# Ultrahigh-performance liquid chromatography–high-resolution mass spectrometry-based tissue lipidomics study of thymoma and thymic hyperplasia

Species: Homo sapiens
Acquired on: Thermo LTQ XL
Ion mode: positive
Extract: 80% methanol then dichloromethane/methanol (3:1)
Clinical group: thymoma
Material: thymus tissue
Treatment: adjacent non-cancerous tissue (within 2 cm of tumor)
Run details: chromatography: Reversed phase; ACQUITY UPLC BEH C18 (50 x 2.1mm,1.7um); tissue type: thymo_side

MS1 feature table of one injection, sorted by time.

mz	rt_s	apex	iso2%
152.070	585	2.8e3	-
105.069	585	1.5e3	-
389.396	585	1.5e3	-
274.237	585	1.4e3	-
202.143	585	1.4e3	-
130.049	585	1.3e3	-
162.075	585	1.2e3	-
196.752	587	5.5e3	-
198.647	587	4.0e3	-
300.201	587	3.3e3	-
162.148	587	1.7e3	-
760.215	587	1.6e3	-
132.138	587	1.3e3	-
315.416	587	1.3e3	-
450.942	587	1.3e3	-
196.672	587	1.2e3	-
774.250	587	1.1e3	-
232.190	588	2.6e3	-
183.112	588	1.6e3	-
198.123	588	1.4e3	-
134.080	588	1.3e3	-
126.110	588	1.3e3	-
116.126	589	1.6e3	-
408.367	589	1.6e3	-
458.345	589	1.0e3	-
352.232	590	1.5e3	-
205.074	590	1.5e3	-
103.124	590	1.4e3	-
170.081	590	1.1e3	-
196.755	591	5.0e3	-
144.138	591	2.4e3	-
137.070	591	1.9e3	-
444.402	591	1.3e3	-
172.152	592	3.4e3	-
227.164	592	3.3e3	-
429.310	592	2.3e3	-
241.488	592	1.5e3	-
618.206	593	2.1e3	-
388.252	593	1.8e3	-
214.252	593	1.7e3	-
503.317	593	1.6e3	-
398.986	593	1.5e3	-
659.625	593	1.5e3	-
315.413	593	1.3e3	-
284.170	593	1.2e3	-
983.275	593	1.1e3	-
198.657	593	1.1e3	-
794.581	595	2.7e3	-
230.175	595	1.5e3	-
177.008	595	1.5e3	-
355.038	595	1.3e3	-
471.422	595	1.2e3	-
196.675	595	1.2e3	-
240.144	596	1.8e3	-
185.091	596	1.8e3	-
209.023	596	1.4e3	-
189.086	596	1.2e3	-
196.835	596	1.1e3	-
301.140	597	1.6e3	-
171.076	597	1.3e3	-
174.112	598	2.3e3	-
532.351	598	1.8e3	-
601.521	598	1.4e3	-
241.492	598	1.2e3	-
286.201	598	1.2e3	-
495.566	598	1.2e3	-
132.112	599	1.7e3	-
330.262	599	1.2e3	-
490.918	599	1.2e3	-
336.309	600	2.4e3	-
198.653	600	1.9e3	-
171.991	600	1.6e3	-
259.965	600	1.3e3	-
162.075	600	1.3e3	-
216.159	600	1.1e3	-
209.153	600	1.1e3	-
383.399	600	1.1e3	-
128.106	601	1.8e3	-
151.086	601	1.4e3	-
384.352	601	1.3e3	-
356.278	601	1.2e3	-
102.125	602	5.8e3	-
380.335	602	1.7e3	-
156.149	602	1.4e3	-
256.263	602	1.3e3	-
299.305	602	1.2e3	-
141.102	604	2.0e3	-
137.070	604	1.8e3	-
340.924	604	1.4e3	-
280.096	604	1.3e3	-
241.486	604	1.3e3	-
202.143	604	1.3e3	-
156.138	604	1.3e3	-
476.304	604	1.1e3	-
130.049	605	1.2e3	-
315.410	605	1.2e3	-
196.750	606	5.2e3	-
157.133	606	2.4e3	-
598.602	606	1.4e3	-
134.080	606	1.2e3	-
283.282	606	1.1e3	-
273.493	607	4.1e3	-
203.052	607	3.0e3	-
685.201	607	2.0e3	-
159.149	607	1.6e3	-
614.596	607	1.5e3	-
414.320	607	1.4e3	-
158.096	607	1.3e3	-
198.654	607	1.3e3	-
296.258	607	1.3e3	-
153.101	607	1.2e3	-
288.216	607	1.2e3	-
633.608	607	1.1e3	-
698.591	607	1.1e3	-
197.153	608	2.5e3	-
209.023	608	1.9e3	-
590.424	608	1.8e3	-
167.081	608	1.8e3	-
169.133	608	1.6e3	-
389.395	608	1.5e3	-
629.551	608	1.4e3	-
450.941	608	1.2e3	-
196.831	608	1.1e3	-
198.648	609	2.8e3	-
217.191	609	1.5e3	-
398.231	609	1.4e3	-
310.987	609	1.3e3	-
256.263	610	1.5e3	-
458.345	610	1.4e3	-
362.325	610	1.2e3	-
198.646	611	3.2e3	-
101.107	611	1.8e3	-
129.065	611	1.7e3	-
126.090	613	1.2e3	-
128.106	613	1.1e3	-
101.070	614	1.6e3	-
760.215	614	1.4e3	-
325.064	614	1.3e3	-
142.097	614	1.1e3	-
142.049	615	1.6e3	-
431.411	615	1.5e3	-
162.075	615	1.3e3	-
259.965	615	1.3e3	-
182.165	615	1.1e3	-
391.273	616	2.1e3	-
204.122	616	1.8e3	-
103.049	616	1.1e3	-
152.081	616	1.1e3	-
158.964	617	2.0e3	-
298.346	617	1.3e3	-
202.107	617	1.3e3	-
281.117	617	1.3e3	-
154.072	617	1.2e3	-
471.007	617	1.2e3	-
196.675	617	1.1e3	-
169.076	617	1.1e3	-
834.235	618	2.2e3	-
132.065	618	1.7e3	-
146.980	618	1.5e3	-
343.295	618	1.1e3	-
170.117	620	1.9e3	-
393.289	620	1.5e3	-
132.112	620	1.4e3	-
153.102	620	1.2e3	-
112.094	620	1.1e3	-
439.056	620	1.1e3	-
237.096	621	1.1e3	-
634.449	622	1.4e3	-
126.065	622	1.4e3	-
452.921	622	1.3e3	-
147.055	622	1.2e3	-
383.398	622	1.1e3	-
429.303	623	2.0e3	-
618.194	623	1.7e3	-
156.138	623	1.4e3	-
185.172	623	1.4e3	-
183.112	623	1.2e3	-
190.107	623	1.2e3	-
450.942	623	1.1e3	-
112.038	623	1.1e3	-
638.569	624	1.6e3	-
105.069	624	1.3e3	-
251.959	624	1.1e3	-
182.103	624	1.1e3	-
398.986	625	1.4e3	-
142.122	625	1.1e3	-
618.178	626	1.9e3	-
301.140	626	1.8e3	-
246.169	626	1.2e3	-
362.325	626	1.2e3	-
118.087	628	1.7e3	-
178.158	628	1.6e3	-
196.832	628	1.4e3	-
136.075	628	1.3e3	-
174.148	629	1.3e3	-
163.123	629	1.1e3	-
120.044	630	2.7e3	-
228.990	630	1.4e3	-
102.054	630	1.1e3	-
237.095	630	1.1e3	-
